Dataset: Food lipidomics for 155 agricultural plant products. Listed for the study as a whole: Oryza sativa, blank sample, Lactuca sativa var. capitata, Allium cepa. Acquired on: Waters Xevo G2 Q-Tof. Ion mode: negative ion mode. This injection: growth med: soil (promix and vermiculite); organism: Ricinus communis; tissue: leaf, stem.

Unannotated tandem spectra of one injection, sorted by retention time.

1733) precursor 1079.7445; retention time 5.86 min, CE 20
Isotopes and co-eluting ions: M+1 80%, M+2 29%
[177.8439, 2]  [256.8333, 2]  [277.2189, 100]  [277.2982, 7]  [278.2207, 22]
[319.2164, 2]  [1000.6733, 2]  [1033.4227, 2]  [1079.7452, 61]

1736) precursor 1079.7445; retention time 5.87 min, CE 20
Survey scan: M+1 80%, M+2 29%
[274.2205, 7]  [277.1995, 15]  [277.2194, 100]  [278.2102, 4]  [278.2272, 5]
[459.7779, 40]  [459.8337, 3]  [459.8848, 3]  [461.3715, 3]  [513.3326, 25]
[773.5750, 4]  [795.2832, 8]  [1078.1331, 3]  [1079.7406, 44]

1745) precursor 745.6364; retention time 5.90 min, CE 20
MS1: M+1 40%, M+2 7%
[253.2123, 66]  [263.0965, 100]  [281.2468, 71]  [418.0981, 41]  [745.6411, 93]

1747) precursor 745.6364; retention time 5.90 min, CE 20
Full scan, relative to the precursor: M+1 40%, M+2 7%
[149.0569, 64]  [178.8324, 76]  [294.2847, 100]  [391.2159, 58]  [393.2176, 67]
[509.2843, 58]

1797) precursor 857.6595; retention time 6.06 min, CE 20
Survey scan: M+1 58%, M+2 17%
[354.3382, 52]  [355.3210, 100]  [447.0623, 73]  [769.5565, 61]

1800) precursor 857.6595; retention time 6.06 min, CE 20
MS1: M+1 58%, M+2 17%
[161.0393, 100]

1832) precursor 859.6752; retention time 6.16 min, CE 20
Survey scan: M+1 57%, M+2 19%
[151.0127, 18]  [159.9699, 41]  [217.2121, 17]  [807.0557, 36]  [859.6808, 100]

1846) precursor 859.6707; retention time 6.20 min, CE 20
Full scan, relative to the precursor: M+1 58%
[205.9836, 47]  [303.9860, 14]  [511.2169, 10]  [859.6803, 100]

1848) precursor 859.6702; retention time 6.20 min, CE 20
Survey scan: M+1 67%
[162.0574, 20]  [255.2335, 13]  [285.7949, 12]  [766.5990, 18]  [771.6790, 12]
[827.6062, 19]  [851.6299, 14]  [855.6185, 23]  [859.6755, 100]

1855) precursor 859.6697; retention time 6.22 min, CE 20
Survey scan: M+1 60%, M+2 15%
[859.6656, 100]

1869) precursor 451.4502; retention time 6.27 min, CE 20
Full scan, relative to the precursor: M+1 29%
[144.0804, 2]  [154.0820, 2]  [175.1759, 1]  [238.8340, 2]  [388.1350, 2]
[451.4563, 100]

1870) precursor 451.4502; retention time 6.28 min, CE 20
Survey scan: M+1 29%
[104.2027, 2]  [180.3376, 3]  [276.4599, 16]  [451.4474, 100]

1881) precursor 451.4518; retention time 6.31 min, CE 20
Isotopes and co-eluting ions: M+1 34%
[110.9122, 2]  [451.4529, 100]

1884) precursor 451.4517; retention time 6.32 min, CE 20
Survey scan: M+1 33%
[451.4514, 100]  [451.4938, 10]  [451.6710, 1]

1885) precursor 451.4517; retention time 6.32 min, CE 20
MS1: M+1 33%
[369.1268, 1]  [451.4537, 100]

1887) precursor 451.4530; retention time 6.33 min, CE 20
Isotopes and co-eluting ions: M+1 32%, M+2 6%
[451.3917, 1]  [451.4537, 100]  [451.5383, 4]  [451.8768, 1]

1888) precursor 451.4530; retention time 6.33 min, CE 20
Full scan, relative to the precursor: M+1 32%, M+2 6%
[432.4124, 1]  [451.4531, 100]

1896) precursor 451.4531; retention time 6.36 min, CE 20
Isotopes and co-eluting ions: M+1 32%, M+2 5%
[451.4504, 100]  [451.6169, 2]

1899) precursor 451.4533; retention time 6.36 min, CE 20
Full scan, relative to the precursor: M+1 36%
[143.0354, 1]  [309.0782, 1]  [329.2726, 1]  [337.8872, 1]  [352.9882, 1]
[365.4020, 1]  [418.8353, 1]  [419.2918, 2]  [451.4565, 100]

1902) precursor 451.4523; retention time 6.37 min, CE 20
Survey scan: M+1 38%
[451.4560, 100]  [451.7060, 13]  [451.7600, 1]  [451.8112, 1]  [451.8782, 1]

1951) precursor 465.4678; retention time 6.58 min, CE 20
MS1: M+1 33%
[101.7196, 2]  [285.1582, 2]  [447.4598, 2]  [465.4738, 100]

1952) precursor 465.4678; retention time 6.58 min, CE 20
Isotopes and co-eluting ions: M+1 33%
[255.2321, 5]  [309.8448, 2]  [319.4256, 1]  [372.5707, 2]  [465.4691, 100]

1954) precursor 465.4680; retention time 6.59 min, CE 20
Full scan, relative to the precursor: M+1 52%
[144.9235, 3]  [207.1745, 2]  [247.9461, 6]  [278.2408, 2]  [289.1100, 2]
[348.2450, 3]  [465.4664, 100]

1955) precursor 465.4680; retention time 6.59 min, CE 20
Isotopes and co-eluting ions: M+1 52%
[249.9156, 3]  [447.4288, 2]  [457.8276, 2]  [465.4684, 100]

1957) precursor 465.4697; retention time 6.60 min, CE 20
[117.0991, 1]  [184.1918, 1]  [184.8996, 1]  [412.4387, 2]  [465.4677, 100]

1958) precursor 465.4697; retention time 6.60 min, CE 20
[232.9377, 3]  [245.0319, 1]  [465.4733, 100]

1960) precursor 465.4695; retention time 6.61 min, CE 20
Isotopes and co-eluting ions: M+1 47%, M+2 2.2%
[109.0424, 2]  [316.0316, 2]  [443.0163, 2]  [465.4693, 100]

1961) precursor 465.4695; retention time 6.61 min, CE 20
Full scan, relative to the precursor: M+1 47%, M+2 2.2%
[197.9336, 1]  [262.7897, 3]  [300.8352, 3]  [465.4712, 100]

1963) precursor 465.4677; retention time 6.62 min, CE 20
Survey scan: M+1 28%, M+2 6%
[154.8696, 2]  [226.1326, 2]  [340.3938, 3]  [465.4678, 100]

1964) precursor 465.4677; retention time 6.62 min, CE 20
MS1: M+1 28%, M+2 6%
[106.9202, 5]  [110.3697, 3]  [465.4702, 100]

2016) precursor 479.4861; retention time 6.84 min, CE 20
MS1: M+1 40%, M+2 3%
[479.2357, 2]  [479.4807, 100]

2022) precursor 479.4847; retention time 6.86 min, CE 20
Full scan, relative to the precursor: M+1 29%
[216.0051, 2]  [479.4874, 100]

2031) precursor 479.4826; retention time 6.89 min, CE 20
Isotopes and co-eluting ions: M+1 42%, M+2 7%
[222.4549, 1]  [479.4849, 100]

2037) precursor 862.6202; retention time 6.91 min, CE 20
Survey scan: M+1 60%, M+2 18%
[133.1600, 1]  [205.0632, 1]  [258.0939, 2]  [263.0637, 2]  [271.0914, 1]
[283.1225, 1]  [316.0939, 1]  [342.2850, 1]  [352.1830, 1]  [385.1731, 1]
[386.1771, 1]  [432.2236, 1]  [453.9403, 1]  [521.2778, 1]  [522.2947, 1]
[575.1322, 1]  [590.3657, 2]  [657.4178, 2]  [727.4841, 1]  [802.5798, 1]
[860.4539, 1]  [862.6211, 100]

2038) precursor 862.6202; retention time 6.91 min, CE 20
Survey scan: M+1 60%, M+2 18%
[231.0719, 1]  [242.0785, 2]  [258.0928, 1]  [283.1182, 1]  [284.1191, 1]
[284.1363, 2]  [354.1674, 1]  [358.1483, 1]  [384.1666, 1]  [385.1779, 1]
[428.2892, 1]  [452.2074, 1]  [453.2383, 1]  [589.3654, 1]  [590.3714, 1]
[725.4871, 1]  [802.5891, 1]  [804.6008, 1]  [828.5945, 1]  [830.6216, 1]
[862.6224, 100]

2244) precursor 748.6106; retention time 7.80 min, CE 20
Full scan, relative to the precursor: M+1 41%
[149.0562, 3]  [150.0679, 2]  [176.0766, 1]  [188.0820, 5]  [203.1036, 2]
[206.1586, 1]  [230.1297, 2]  [256.1433, 2]  [256.1611, 1]  [257.1599, 1]
[271.1690, 2]  [301.7236, 1]  [338.2313, 1]  [339.2259, 1]  [340.2257, 1]
[366.2549, 1]  [372.1548, 1]  [420.3127, 1]  [474.3457, 1]  [502.3823, 1]
[611.4892, 1]  [748.6131, 100]

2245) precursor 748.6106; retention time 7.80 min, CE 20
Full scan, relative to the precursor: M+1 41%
[136.0466, 3]  [149.0628, 12]  [174.0604, 1]  [178.8443, 1]  [188.0838, 6]
[191.0886, 2]  [202.0931, 5]  [203.1041, 5]  [205.1254, 1]  [256.1461, 9]
[257.1523, 2]  [271.1718, 2]  [339.2303, 2]  [407.2885, 3]  [408.3008, 2]
[409.3171, 1]  [475.3573, 1]  [528.3839, 4]  [543.4112, 1]  [596.4456, 1]
[680.5523, 1]  [748.6172, 100]

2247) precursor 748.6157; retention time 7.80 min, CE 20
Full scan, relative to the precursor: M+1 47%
[149.0630, 7]  [150.0619, 1]  [173.0703, 1]  [188.0721, 2]  [188.0903, 8]
[189.0858, 2]  [190.1024, 1]  [202.1020, 4]  [256.1518, 3]  [271.1606, 14]
[272.9054, 1]  [322.2403, 1]  [339.2396, 2]  [391.2797, 2]  [407.2996, 2]
[408.2978, 1]  [408.3648, 2]  [611.4874, 2]  [645.8135, 2]  [680.5468, 2]
[696.4494, 2]  [748.6189, 100]

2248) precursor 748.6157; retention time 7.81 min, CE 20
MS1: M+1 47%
[149.0585, 8]  [174.0731, 2]  [188.0848, 5]  [190.0868, 12]  [191.1048, 1]
[202.1010, 6]  [203.1020, 2]  [204.1057, 1]  [254.1689, 1]  [256.1468, 4]
[257.1532, 1]  [271.1632, 1]  [271.1830, 3]  [272.1750, 1]  [324.2079, 1]
[339.2274, 1]  [340.2361, 1]  [407.2951, 1]  [408.3043, 1]  [537.2615, 2]
[745.6384, 1]  [748.6138, 100]

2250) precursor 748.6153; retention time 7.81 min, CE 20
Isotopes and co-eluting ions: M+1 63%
[149.0614, 5]  [150.0630, 5]  [163.0729, 5]  [188.0736, 1]  [188.0886, 4]
[189.0815, 2]  [202.1016, 6]  [203.1051, 2]  [204.1051, 1]  [204.1914, 4]
[256.1478, 2]  [271.1678, 1]  [284.1823, 2]  [324.2237, 2]  [339.2374, 5]
[340.2584, 2]  [475.3727, 3]  [476.3571, 1]  [679.5575, 1]  [710.6784, 1]
[733.5654, 2]  [748.6139, 100]

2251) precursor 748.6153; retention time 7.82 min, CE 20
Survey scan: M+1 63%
[149.0584, 7]  [162.0666, 1]  [188.0827, 8]  [202.1017, 18]  [203.0999, 3]
[256.1454, 4]  [256.2455, 1]  [271.1742, 3]  [324.2112, 1]  [339.2295, 2]
[339.2574, 1]  [340.2253, 1]  [406.2961, 1]  [407.2922, 2]  [476.3756, 5]
[543.4507, 1]  [679.5242, 2]  [680.5323, 1]  [732.5862, 1]  [736.2711, 1]
[738.9704, 1]  [748.6078, 100]

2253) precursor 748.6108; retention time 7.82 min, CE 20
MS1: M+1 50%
[149.0585, 6]  [150.0624, 3]  [188.0745, 5]  [188.0861, 6]  [189.0975, 1]
[202.1006, 15]  [203.0893, 1]  [203.1049, 3]  [204.1067, 1]  [256.1479, 2]
[298.1956, 1]  [324.2072, 1]  [339.2309, 2]  [340.2283, 1]  [395.2692, 3]
[405.2591, 2]  [408.3021, 2]  [475.3630, 2]  [542.3890, 1]  [549.2576, 1]
[679.5066, 1]  [748.6116, 100]

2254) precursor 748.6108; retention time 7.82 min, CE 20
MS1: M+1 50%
[149.0608, 8]  [162.0680, 3]  [163.0588, 5]  [174.0632, 1]  [188.0862, 3]
[202.1004, 27]  [203.1027, 5]  [254.1284, 1]  [256.1545, 2]  [271.1591, 1]
[271.1701, 3]  [339.2312, 1]  [340.2466, 1]  [406.3040, 2]  [409.3134, 1]
[475.3717, 1]  [543.4175, 1]  [596.4690, 1]  [611.4860, 1]  [679.5384, 1]
[679.5798, 1]  [748.6094, 100]

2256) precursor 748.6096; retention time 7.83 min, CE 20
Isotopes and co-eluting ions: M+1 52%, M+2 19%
[149.0640, 4]  [188.0852, 5]  [188.1002, 1]  [202.0978, 22]  [203.1062, 6]
[204.1121, 1]  [256.1436, 3]  [271.1688, 3]  [324.1956, 1]  [324.2245, 1]
[339.2310, 2]  [376.8586, 1]  [407.2963, 3]  [408.3115, 1]  [409.3094, 1]
[410.3130, 1]  [475.3599, 1]  [476.3912, 1]  [529.6709, 1]  [543.4175, 1]
[732.7657, 1]  [748.6086, 100]

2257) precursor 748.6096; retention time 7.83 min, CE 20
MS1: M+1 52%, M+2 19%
[149.0608, 13]  [173.0612, 2]  [186.0772, 1]  [188.0826, 5]  [189.0902, 1]
[202.0993, 22]  [203.1063, 5]  [211.1185, 1]  [211.1965, 1]  [226.1028, 1]
[256.1437, 2]  [271.1708, 2]  [272.1652, 2]  [324.2135, 2]  [338.2233, 1]
[339.2236, 3]  [340.2473, 1]  [407.2721, 2]  [475.3447, 1]  [544.4207, 1]
[733.5911, 1]  [748.6086, 100]

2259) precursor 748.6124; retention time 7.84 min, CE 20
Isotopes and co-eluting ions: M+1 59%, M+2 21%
[136.0555, 1]  [149.0619, 6]  [188.0830, 2]  [188.0978, 1]  [189.0754, 1]
[189.0925, 1]  [202.0771, 1]  [202.0992, 23]  [203.1076, 4]  [203.1218, 1]
[217.1141, 1]  [256.1483, 4]  [271.1718, 4]  [272.1742, 1]  [407.2987, 1]
[408.2751, 1]  [460.3167, 1]  [475.3470, 2]  [543.4029, 2]  [706.3534, 1]
[734.5780, 1]  [748.6106, 100]

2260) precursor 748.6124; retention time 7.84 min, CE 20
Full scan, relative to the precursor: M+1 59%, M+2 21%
[149.0652, 4]  [150.0646, 1]  [174.0618, 2]  [188.0809, 4]  [188.0918, 2]
[202.1002, 32]  [203.1067, 3]  [203.1158, 6]  [256.1475, 3]  [256.1658, 2]
[257.2206, 1]  [271.1576, 1]  [271.1783, 3]  [272.1900, 2]  [339.2256, 2]
[392.2739, 1]  [393.2772, 1]  [408.2838, 2]  [475.3452, 1]  [476.3831, 6]
[544.4177, 1]  [748.6151, 100]

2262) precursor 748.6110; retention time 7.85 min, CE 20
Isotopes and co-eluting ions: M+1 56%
[136.0613, 1]  [137.0631, 1]  [149.0596, 6]  [162.0663, 1]  [188.0904, 3]
[202.1013, 17]  [203.0884, 2]  [203.1042, 8]  [214.0978, 2]  [256.1490, 4]
[272.1728, 2]  [339.2260, 1]  [407.2831, 1]  [412.2709, 1]  [475.3495, 1]
[506.4382, 1]  [528.3930, 1]  [542.4225, 1]  [556.4202, 1]  [732.5818, 1]
[733.5635, 1]  [748.6140, 100]

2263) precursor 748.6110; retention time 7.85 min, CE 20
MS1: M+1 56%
[149.0612, 4]  [163.0643, 1]  [173.0646, 1]  [180.8328, 4]  [188.0796, 5]
[188.0952, 2]  [189.0860, 2]  [189.1040, 1]  [202.1001, 23]  [203.1071, 4]
[256.1444, 2]  [271.1640, 3]  [272.1843, 1]  [407.2865, 3]  [437.1564, 3]
[460.3114, 1]  [475.3517, 1]  [613.5280, 1]  [733.5703, 2]  [733.6166, 1]
[735.4623, 2]  [748.6101, 100]

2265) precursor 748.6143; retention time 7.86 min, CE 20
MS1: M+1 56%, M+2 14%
[136.0548, 1]  [149.0625, 3]  [150.0641, 2]  [173.0599, 2]  [188.0866, 8]
[189.0970, 2]  [202.1004, 25]  [203.1031, 6]  [256.1357, 3]  [256.1583, 2]
[271.1714, 5]  [271.2755, 2]  [324.1953, 1]  [339.2346, 1]  [393.2813, 1]
[407.2914, 2]  [407.3177, 1]  [475.2623, 1]  [475.3547, 1]  [612.4822, 1]
[732.5649, 1]  [748.6111, 100]

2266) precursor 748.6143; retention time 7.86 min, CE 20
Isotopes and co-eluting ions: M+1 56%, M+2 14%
[135.0497, 1]  [136.0553, 1]  [149.0594, 7]  [173.0628, 1]  [176.0804, 1]
[188.0845, 5]  [189.0949, 2]  [202.0994, 19]  [203.0994, 1]  [203.1120, 2]
[204.1077, 1]  [256.1421, 3]  [271.1728, 4]  [324.2060, 2]  [339.2286, 1]
[392.2722, 1]  [461.4218, 1]  [475.3528, 1]  [543.4122, 1]  [732.5853, 1]
[746.3860, 1]  [748.6117, 100]

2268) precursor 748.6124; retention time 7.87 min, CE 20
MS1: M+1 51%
[149.0618, 11]  [150.0644, 1]  [162.0822, 1]  [178.8871, 1]  [187.0717, 1]
[188.0889, 9]  [202.1033, 18]  [203.1036, 3]  [203.1153, 2]  [204.1094, 1]
[242.1363, 1]  [256.1485, 4]  [257.1523, 2]  [271.1739, 3]  [339.2320, 2]
[340.2345, 1]  [369.2537, 1]  [388.2006, 1]  [476.3741, 2]  [544.4286, 1]
[680.5440, 1]  [748.6088, 100]

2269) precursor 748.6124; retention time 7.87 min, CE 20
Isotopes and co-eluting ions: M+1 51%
[149.0610, 6]  [150.0630, 1]  [162.0688, 1]  [173.0668, 1]  [176.0824, 1]
[188.0845, 3]  [202.0998, 8]  [203.1055, 3]  [215.1210, 1]  [256.1464, 1]
[257.1452, 1]  [271.1793, 1]  [324.2023, 2]  [338.2246, 1]  [339.2358, 1]
[340.2347, 1]  [394.3614, 1]  [407.2932, 2]  [543.4279, 1]  [681.5609, 1]
[732.5634, 1]  [748.6202, 100]

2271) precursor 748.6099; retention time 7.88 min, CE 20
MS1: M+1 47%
[149.0599, 9]  [150.0631, 1]  [188.0856, 6]  [202.0956, 9]  [203.0923, 2]
[203.1095, 2]  [214.1098, 1]  [216.1139, 1]  [256.1514, 3]  [257.1595, 1]
[271.1667, 2]  [271.1814, 1]  [339.2389, 1]  [340.2352, 1]  [372.1974, 2]
[461.3391, 1]  [476.3816, 2]  [543.4345, 1]  [544.4255, 1]  [664.5348, 1]
[729.3950, 1]  [748.6122, 100]

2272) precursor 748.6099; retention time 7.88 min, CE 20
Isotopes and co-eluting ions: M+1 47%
[137.0592, 1]  [149.0603, 7]  [188.0890, 6]  [189.0982, 5]  [201.9724, 4]
[202.1007, 15]  [203.1118, 2]  [241.1247, 1]  [256.1409, 3]  [271.1651, 1]
[271.1814, 1]  [272.1688, 1]  [272.1865, 1]  [339.2407, 2]  [393.2925, 1]
[407.2991, 2]  [415.2206, 1]  [420.3034, 1]  [497.2957, 1]  [543.4196, 13]
[680.5354, 1]  [748.6143, 100]

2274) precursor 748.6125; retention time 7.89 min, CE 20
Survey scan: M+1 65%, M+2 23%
[149.0513, 2]  [149.0616, 8]  [150.0665, 1]  [174.0692, 1]  [188.0858, 8]
[189.0891, 2]  [193.1234, 1]  [202.0952, 1]  [203.1055, 5]  [256.1495, 2]
[271.1708, 2]  [274.1847, 1]  [339.2362, 3]  [392.2785, 1]  [407.2830, 1]
[407.3054, 1]  [429.8933, 1]  [475.3598, 7]  [544.4146, 2]  [612.4810, 2]
[746.3866, 1]  [748.6118, 100]

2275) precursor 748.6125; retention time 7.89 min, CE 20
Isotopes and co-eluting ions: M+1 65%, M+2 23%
[149.0613, 9]  [149.0754, 3]  [188.0797, 2]  [202.0880, 1]  [202.1003, 3]
[203.1139, 4]  [204.1144, 1]  [212.1494, 1]  [256.1349, 1]  [256.1513, 1]
[257.1518, 1]  [271.1644, 3]  [392.2786, 1]  [407.2977, 1]  [408.3002, 3]
[460.3305, 1]  [475.3460, 1]  [476.3268, 1]  [477.3621, 1]  [543.4236, 2]
[679.5423, 1]  [748.6123, 100]

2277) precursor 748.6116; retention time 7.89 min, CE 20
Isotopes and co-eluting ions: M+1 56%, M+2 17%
[149.0612, 8]  [188.0813, 6]  [191.1134, 1]  [202.0970, 3]  [203.1034, 8]
[256.1517, 7]  [271.1671, 3]  [297.2031, 1]  [340.2335, 1]  [345.7226, 1]
[377.7332, 1]  [407.2800, 7]  [407.3077, 4]  [408.2821, 1]  [435.0609, 1]
[448.3475, 2]  [463.3770, 1]  [611.4752, 1]  [611.6900, 6]  [681.5287, 2]
[696.4934, 2]  [748.6144, 100]

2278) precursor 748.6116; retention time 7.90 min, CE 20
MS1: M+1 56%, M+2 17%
[118.9501, 1]  [149.0564, 16]  [150.0610, 5]  [188.0791, 7]  [188.0930, 2]
[201.1039, 1]  [202.1051, 5]  [203.1049, 3]  [217.1297, 1]  [255.1325, 2]
[256.1486, 5]  [271.1659, 8]  [324.1984, 2]  [338.2180, 2]  [339.2177, 3]
[352.2495, 1]  [407.2956, 3]  [543.4080, 2]  [679.5389, 2]  [679.5871, 1]
[733.5856, 1]  [748.6133, 100]

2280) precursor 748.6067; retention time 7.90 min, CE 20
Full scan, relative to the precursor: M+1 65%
[149.0636, 12]  [150.0718, 1]  [188.0790, 4]  [189.0882, 2]  [192.1185, 1]
[202.0893, 3]  [202.1014, 2]  [203.1058, 3]  [203.1198, 2]  [218.1206, 1]
[256.1534, 4]  [271.1192, 1]  [271.1682, 2]  [324.2076, 2]  [339.2335, 2]
[340.2461, 2]  [406.2963, 2]  [407.2956, 1]  [413.1988, 3]  [543.4252, 1]
[687.5031, 1]  [748.6135, 100]

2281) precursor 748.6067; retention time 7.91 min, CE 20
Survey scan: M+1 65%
[136.0565, 1]  [149.0609, 5]  [150.0672, 1]  [188.0844, 4]  [189.0923, 3]
[202.0895, 3]  [203.1035, 1]  [204.0977, 1]  [215.1123, 1]  [237.1324, 1]
[256.1500, 1]  [260.1783, 1]  [271.1668, 3]  [339.2312, 2]  [340.2708, 1]
[408.2946, 1]  [463.4729, 1]  [543.4296, 1]  [610.4899, 1]  [679.5486, 1]
[727.2559, 1]  [748.6101, 100]

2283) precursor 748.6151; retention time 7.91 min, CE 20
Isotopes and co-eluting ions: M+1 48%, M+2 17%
[145.1026, 2]  [149.0608, 14]  [162.0715, 1]  [188.0795, 13]  [189.0940, 6]
[202.0956, 2]  [203.1116, 6]  [256.1484, 8]  [270.1934, 1]  [271.1542, 1]
[324.1997, 3]  [339.2307, 9]  [351.0558, 2]  [407.2855, 3]  [427.2178, 1]
[448.9097, 2]  [475.3499, 2]  [476.3598, 3]  [489.3893, 1]  [519.4079, 1]
[597.4650, 2]  [748.6098, 100]

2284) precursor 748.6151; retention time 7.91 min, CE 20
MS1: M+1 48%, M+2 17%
[149.0648, 16]  [150.0639, 13]  [152.9932, 1]  [174.0724, 1]  [188.0637, 3]
[188.0887, 3]  [189.0822, 3]  [191.1008, 3]  [227.1185, 2]  [230.1299, 2]
[256.1457, 2]  [271.1650, 3]  [272.1784, 2]  [285.1756, 1]  [339.2265, 3]
[407.3028, 2]  [409.3400, 1]  [488.3625, 1]  [512.3386, 2]  [596.4608, 1]
[736.3101, 2]  [748.6122, 100]

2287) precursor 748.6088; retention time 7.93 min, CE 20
[149.0568, 2]  [149.0641, 7]  [150.0655, 3]  [190.0993, 3]  [202.1005, 3]
[215.0972, 3]  [256.1332, 3]  [256.1510, 3]  [271.1451, 8]  [271.1678, 1]
[324.2134, 2]  [326.2327, 2]  [349.1157, 2]  [394.2885, 2]  [409.3289, 3]
[420.3024, 1]  [450.3245, 2]  [450.3956, 6]  [478.3580, 2]  [601.1124, 3]
[746.3507, 13]  [748.6103, 100]

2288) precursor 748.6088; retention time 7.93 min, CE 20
[136.0555, 2]  [149.0717, 2]  [150.0622, 1]  [188.0881, 11]  [189.0930, 2]
[202.1105, 1]  [203.1181, 2]  [204.1092, 2]  [229.1292, 3]  [256.1481, 1]
[271.1621, 4]  [341.9883, 1]  [392.2628, 5]  [407.2935, 4]  [408.3180, 1]
[465.0368, 1]  [477.3697, 2]  [543.4318, 4]  [612.9421, 1]  [680.5296, 1]
[734.6073, 1]  [748.6049, 100]
